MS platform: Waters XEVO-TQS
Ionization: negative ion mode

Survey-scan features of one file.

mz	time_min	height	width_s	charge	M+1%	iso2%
283.715	8.50	6.3e7	8	-	-	-
284.227	8.50	5.2e7	8	-	-	-
284.163	8.50	5.1e7	10	-	-	-
284.291	8.50	5.1e7	6	-	-	-
284.035	8.50	4.9e7	8	-	-	-
283.779	8.50	4.9e7	8	-	-	-
283.971	8.50	4.8e7	8	-	-	-
283.843	8.50	4.7e7	8	-	-	-
283.907	8.50	4.4e7	8	-	-	-
284.419	8.50	4.4e7	8	-	-	-
284.484	8.50	4.3e7	8	-	-	-
284.356	8.50	4.3e7	6	-	-	-
351.266	8.50	3.4e7	10	-	-	-
351.074	8.50	3.4e7	10	-	-	-
351.202	8.50	3.4e7	8	-	-	-
351.010	8.50	3.3e7	10	-	-	-
179.020	8.50	3.3e7	110	-	-	-
178.444	8.50	3.2e7	96	-	-	-
351.138	8.50	3.1e7	8	-	-	-
351.395	8.50	3.1e7	10	-	-	-
351.330	8.50	3.0e7	10	-	-	-
351.458	8.50	2.9e7	10	-	-	-
350.946	8.50	2.6e7	10	-	-	-
350.818	8.50	2.4e7	8	-	-	-
135.026	8.50	2.2e7	43	-	-	-
224.997	8.50	2.1e7	51	-	-	-
224.805	8.50	2.1e7	49	-	-	-
224.613	8.50	2.1e7	47	-	-	-
132.849	8.50	2.1e7	31	-	-	-
132.785	8.50	2.0e7	65	-	-	-
135.090	8.50	2.0e7	39	-	-	-
247.921	8.50	2.0e7	88	-	-	-
247.729	8.50	2.0e7	73	-	-	-
132.529	8.50	1.9e7	24	-	-	-
351.523	8.50	1.9e7	8	-	-	-
224.677	8.50	1.8e7	65	-	-	-
449.675	8.53	2.7e7	49	-	-	-
448.971	8.56	5.8e7	59	-	-	-
449.035	8.56	5.7e7	59	-	-	-
449.099	8.56	5.4e7	61	-	-	-
